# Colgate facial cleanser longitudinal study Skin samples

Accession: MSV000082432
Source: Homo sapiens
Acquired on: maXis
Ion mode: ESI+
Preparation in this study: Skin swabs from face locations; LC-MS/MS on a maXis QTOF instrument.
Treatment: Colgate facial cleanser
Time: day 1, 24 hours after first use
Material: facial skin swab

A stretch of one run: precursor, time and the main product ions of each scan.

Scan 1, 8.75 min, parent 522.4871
strong (>30%): 91.0558 225.2266 244.2238 281.2429 285.1339 520.3550 522.4805
medium (5-30%): 98.0583 111.0684 145.0961 227.1942 247.0883 263.2373 279.1808 295.2592 325.2310 339.2932 483.3441 505.4894 519.3668 519.3999 520.4484

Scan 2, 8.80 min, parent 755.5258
strong (>30%): 755.5248
medium (5-30%): 337.1048
weak (<5%): 112.0770 117.0911 172.0712 266.1503 275.0923 285.1158 311.0917 315.8965 391.2466 419.2210 423.1482 467.9263 501.2926 524.3701 531.4787 579.9443 654.6344 695.4752 752.5707 753.5604

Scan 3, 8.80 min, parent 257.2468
strong (>30%): 257.2489
medium (5-30%): 83.0879 97.1011 103.0774 173.1495 196.1070 230.0101 231.0780 239.1646
weak (<5%): 240.1910

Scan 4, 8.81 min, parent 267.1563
strong (>30%): 267.1576
medium (5-30%): 139.0819 209.1163 221.1887

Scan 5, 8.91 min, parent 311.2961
strong (>30%): 247.2404 311.2949
medium (5-30%): 108.0452 109.1023 111.1167 121.1020 137.1276 167.1436 189.1255 207.1405 209.1131 223.2069 241.2236 255.2303 257.1996 264.2344 265.2259 265.2574 270.2805 275.1967 294.2063 309.1980

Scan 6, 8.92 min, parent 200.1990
strong (>30%): 200.2006
medium (5-30%): 88.0743 115.0764 121.1061 164.1133

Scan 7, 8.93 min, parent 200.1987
strong (>30%): 200.2004
medium (5-30%): 183.1468

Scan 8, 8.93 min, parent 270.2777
strong (>30%): 270.2802
medium (5-30%): 93.0659 131.1058 139.0725 158.1489 172.1692 227.0770 233.1496 251.2053 268.2613

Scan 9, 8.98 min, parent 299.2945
strong (>30%): 271.2600 299.2954
medium (5-30%): 95.0858 101.0585 125.0992 183.1018 253.2134 261.2424 272.2543 283.1752

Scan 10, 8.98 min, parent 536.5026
strong (>30%): 280.2620 298.2724 536.4976
medium (5-30%): 116.0715 125.0920 165.1240 189.1189 251.2336 262.2470 263.2551 280.8605 281.2674 282.2652 298.2043 299.2739 325.2351 325.7895 339.2518 354.2728 475.2947 509.4187 521.4868

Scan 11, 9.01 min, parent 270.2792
strong (>30%): 270.2763
medium (5-30%): 117.0926 127.0738 149.0672 170.1214 179.1167 209.1451 213.1302 233.1853

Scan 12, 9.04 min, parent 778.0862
strong (>30%): 693.9937
medium (5-30%): 87.0455 143.1086 171.1364 172.1388 175.1324 199.1713 226.9124 227.1959 233.1689 235.9732 245.9386 251.1959 253.2116 261.1751 269.2467 449.9517 521.9550 561.9617 695.0000 736.0292 778.0878

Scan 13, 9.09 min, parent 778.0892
strong (>30%): 693.9895 778.0847
medium (5-30%): 99.0807 155.1446 171.1359 182.9674 203.1303 216.9527 230.9196 233.1770 241.2194 243.9492 253.2156 295.2710 371.1009 471.3088 523.3785 541.9756 561.9650 694.9941 695.9906 736.0374

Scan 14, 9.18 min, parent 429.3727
strong (>30%): 165.0953 307.1496 425.9825 427.3042 429.3664
medium (5-30%): 137.1309 166.0920 203.1323 207.1333 207.1724 218.1302 229.1533 275.1974 283.1650 303.2318 315.2650 327.0044 331.2591 345.2670 395.1049 403.3246 413.3808

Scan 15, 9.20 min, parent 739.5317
strong (>30%): 739.5312
weak (<5%): 99.0781 101.0625 111.1191 115.0723 117.0903 129.0936 131.1092 139.1106 147.1145 157.1158 173.1219 175.1382 176.1298 183.0948 190.1612 267.1567 322.2167 705.5303 722.6752 736.5062 737.3934

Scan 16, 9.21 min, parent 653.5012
strong (>30%): 115.1124 117.0909 173.1529 175.1310 653.4962
medium (5-30%): 101.1000 115.0762 118.0998 176.1385 189.1475 231.1961 233.1727 234.1836 249.2021 289.2378 291.2146 347.2839 349.2529 365.2863 411.3749 598.4572
weak (<5%): 307.2405

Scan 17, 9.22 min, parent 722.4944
strong (>30%): 439.2010 495.2655 663.4572 664.4509
medium (5-30%): 175.1320 227.1993 281.2490 327.0760 383.1394 440.2064 496.2621 551.3293 552.3327 607.3922 608.4056 665.4708
weak (<5%): 203.1225 228.2029 311.2205 319.2887 685.4473 718.6160

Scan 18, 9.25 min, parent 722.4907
strong (>30%): 439.2036 495.2701 607.3914 663.4589 664.4564
medium (5-30%): 327.0791 328.0803 383.1436 440.2163 496.2654 551.3302 552.3302 608.3937 665.4594 685.4478
weak (<5%): 175.1334 233.1704 253.2087 269.2475 307.1140 363.1594 441.2254

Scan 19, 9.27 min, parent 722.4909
strong (>30%): 383.1410 439.2070 495.2675 551.3317 607.3951 663.4543 664.4523
medium (5-30%): 117.0916 175.1340 176.1379 251.0391 327.0786 328.0775 384.1483 440.2184 496.2670 497.2714 498.3023 552.3401 608.3887 665.4548 685.4193

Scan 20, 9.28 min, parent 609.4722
strong (>30%): 609.4700
medium (5-30%): 215.1685
weak (<5%): 117.0932 180.0700 189.0771 209.1224 209.1894 220.0325 233.2260 237.9426 239.9125 251.1658 253.2129 277.1651 311.2438 339.2509 341.3002 367.2730 380.3222 387.3223 590.5362 593.6612

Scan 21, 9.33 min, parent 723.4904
strong (>30%): 495.2687 663.4549 664.4598
medium (5-30%): 251.0489 327.0786 383.1383 384.1466 439.2013 440.1981 496.2764 551.3279 607.3857 608.3948 665.4535 721.5169
weak (<5%): 157.1287 252.1325 328.0806 497.2785 552.3320 685.4371 721.5651

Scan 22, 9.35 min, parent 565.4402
strong (>30%): 565.4477
medium (5-30%): 115.0761 117.0892 129.1044 137.1309 175.1330 219.1428 238.2463 239.1378 247.1717 252.2424 263.2357 299.3184 303.2648 310.3074 328.3394 353.2668 383.2755 527.4848 550.5204 563.4595
weak (<5%): 259.1650

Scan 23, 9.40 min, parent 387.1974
strong (>30%): 387.1991
medium (5-30%): 97.0671 115.0742 119.0885 125.0949 177.1503 283.1519 291.1839 326.1123 328.0845 368.3360 369.3444 371.2307 385.2281 385.2579 385.3390

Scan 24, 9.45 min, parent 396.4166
strong (>30%): 117.0736 123.0754 245.2301 255.2055 283.2803 299.1542 299.2043 299.8232 333.3170 359.1829 380.3218 381.3021
medium (5-30%): 233.1518

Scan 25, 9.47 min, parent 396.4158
strong (>30%): 396.4169
medium (5-30%): 112.1185 125.0880 151.0732 177.1660 213.1483 216.1866 239.1667 242.1882 299.1562 323.2439 340.3474 377.2671 377.2968
weak (<5%): 126.0878 394.0724

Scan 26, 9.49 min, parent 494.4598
strong (>30%): 226.2148 240.2325 244.2230
medium (5-30%): 98.9849 179.1069 191.1384 203.1311 227.2245 241.2329 245.2308 249.1801 254.2484 258.2374 268.2610 272.2515 274.8020 280.2574 295.2924 435.3568 477.4177 478.4346 494.4665

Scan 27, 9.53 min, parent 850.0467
strong (>30%): 808.0056 850.0522
medium (5-30%): 87.0431 117.0893 175.1356 227.2014 281.2441 299.9242 451.9487 675.9787 809.0143 810.0083
weak (<5%): 160.1101 173.1571 281.0505 283.2480 297.9366 319.2080 339.9392 371.1081 431.9411 543.9567

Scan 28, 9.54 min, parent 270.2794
strong (>30%): 227.0657 235.2015 239.1868 268.2810

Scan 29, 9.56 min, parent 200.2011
strong (>30%): 200.1982
medium (5-30%): 89.0800 132.9561 181.0866

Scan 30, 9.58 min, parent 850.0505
strong (>30%): 808.0013 850.0490
medium (5-30%): 117.0891 175.1315 203.1275 227.1984 233.1738 675.9814 809.0030
weak (<5%): 116.0775 216.9483 228.2094 234.9685 245.9392 253.2074 281.2484 348.9749 371.0980 429.9602 451.9603 695.9709 789.6140

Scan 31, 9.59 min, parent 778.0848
strong (>30%): 693.9941 736.0483 778.0885
medium (5-30%): 157.1230 173.1497 175.1374 191.1664 204.1292 235.9796 241.1305 245.9490 253.2079 267.9887 269.2463 290.9278 317.9332 357.9736 429.9505 561.9608 694.9973 697.7010 737.0497

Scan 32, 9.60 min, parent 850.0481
strong (>30%): 808.0038 850.0416
medium (5-30%): 87.0424 115.0779 117.0903 203.1315 227.2006 291.2160 319.9415 359.9492 411.9319 451.9492 583.9723 655.9807 675.9850 809.0147
weak (<5%): 233.1675 246.9220 248.9256 281.2456 282.2563 471.9612

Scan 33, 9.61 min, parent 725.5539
strong (>30%): 725.5530
medium (5-30%): 115.1099 173.1546 233.1740
weak (<5%): 117.0905 174.1525 189.1535 203.0916 231.1614 231.1953 282.2479 301.2209 302.2103 347.2760 369.2665 383.1446 429.2834 495.2635 595.4605 631.4089 663.4607 723.5446

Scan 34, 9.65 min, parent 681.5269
strong (>30%): 681.5248
weak (<5%): 109.0613 126.0701 197.0715 217.1466 235.1357 244.0324 248.2190 265.2576 289.1640 292.2115 295.2627 316.2226 343.1931 366.1317 376.1668 427.3266 436.2591 503.1997 513.2614 678.3955 679.4974

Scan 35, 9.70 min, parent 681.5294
strong (>30%): 681.5273
medium (5-30%): 255.2276 345.0734 679.5240
weak (<5%): 95.0830 141.1239 169.1046 283.2689 307.2801 330.3276 352.2429 401.1369 458.1904 513.2441 569.3234 570.3215 625.3730 639.9896 678.3962 678.6940 679.3804 679.5872

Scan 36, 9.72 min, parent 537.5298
strong (>30%): 282.2794
medium (5-30%): 137.1323 256.2629 264.2685 278.2733 280.2618 281.2878 283.2831 284.2885 295.2851 300.3077 310.3116 311.2370 313.3351 381.7971 489.8170 503.4957 520.5178 521.4979 535.4360 537.5336
weak (<5%): 535.4839

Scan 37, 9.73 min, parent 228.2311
strong (>30%): 159.0888 228.2293
medium (5-30%): 127.1132 209.1529

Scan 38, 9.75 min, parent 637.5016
strong (>30%): 637.4996
weak (<5%): 95.0867 101.0565 123.0790 180.1700 189.1496 245.2245 252.2664 279.2283 281.2467 282.2548 283.2581 359.2576 380.3578 502.1385 581.3062 599.5166 617.5355 618.6473 621.6500 635.3503 635.4458

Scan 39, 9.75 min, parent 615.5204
strong (>30%): 281.2484
medium (5-30%): 95.0871 109.1024 115.0764 117.0885 125.0761 161.1094 218.1518 253.2125 282.2486
weak (<5%): 89.0582 123.1161 137.1366 173.1532 229.2256 231.1868 237.2174 263.2352 414.3827 429.2835 476.3811 536.3473

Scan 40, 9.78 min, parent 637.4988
strong (>30%): 637.5031
medium (5-30%): 135.0762 175.1273 236.2393 254.2368 302.0323 323.1421 620.5814
weak (<5%): 131.0334 233.8585 235.1962 238.2533 289.2903 301.1136 323.2943 325.1713 365.1850 366.1426 381.2953 601.6351 635.4893 635.5258

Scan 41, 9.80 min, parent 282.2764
strong (>30%): 111.1199 282.2759
medium (5-30%): 95.0835 113.0608 135.1115 159.0657 237.0804 242.2609 251.2322 256.1266

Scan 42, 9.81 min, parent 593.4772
strong (>30%): 593.4724
medium (5-30%): 310.3076 327.3310
weak (<5%): 125.9655 140.1162 151.1115 169.0762 199.9137 236.2438 274.2744 278.2162 301.0836 328.2869 338.3585 339.2877 355.0679 433.2176 481.3206 503.3161 552.1254 579.6196 591.4726

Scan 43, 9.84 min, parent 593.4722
strong (>30%): 593.4733
medium (5-30%): 310.3072 591.4990
weak (<5%): 87.0419 110.1044 183.1011 212.2439 236.2278 257.1537 261.2422 281.2857 309.3213 322.3134 329.0367 339.2475 339.3005 345.9830 356.3690 381.2920 536.2906 575.5886 591.3478

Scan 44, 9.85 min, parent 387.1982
strong (>30%): 387.1985
medium (5-30%): 117.0615 123.0758 171.1395 174.9946 197.1038 252.9900 309.2063 339.3461 341.1946 385.2101 385.2612 385.2830

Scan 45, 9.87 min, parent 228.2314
strong (>30%): 228.2343
medium (5-30%): 166.1579 169.0844 175.1431 209.1416 209.1596 209.1885

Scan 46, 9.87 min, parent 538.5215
strong (>30%): 264.2631 281.2952 282.2753 283.2803
medium (5-30%): 108.0913 163.0326 238.2327 246.8033 250.2508 252.2707 254.2482 265.2717 278.2835 298.2751 310.3045 371.1626 459.3921 489.8018 502.5088 511.4649 521.5134 536.5881

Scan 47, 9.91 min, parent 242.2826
strong (>30%): 242.2848
medium (5-30%): 126.9939

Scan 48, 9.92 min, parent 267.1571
strong (>30%): 267.1538
medium (5-30%): 123.0373 137.1315 221.0751

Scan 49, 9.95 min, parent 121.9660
strong (>30%): 121.9641
medium (5-30%): 103.9587

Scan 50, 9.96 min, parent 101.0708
strong (>30%): 101.0722
weak (<5%): 89.0033

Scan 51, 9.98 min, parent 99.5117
strong (>30%): 88.0041
medium (5-30%): 78.9962 89.0007 97.0060 98.0079

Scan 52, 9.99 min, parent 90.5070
strong (>30%): 77.9973 87.0048 88.9973

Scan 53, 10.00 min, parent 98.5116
strong (>30%): 87.0033 90.0105 96.0077
medium (5-30%): 90.9487
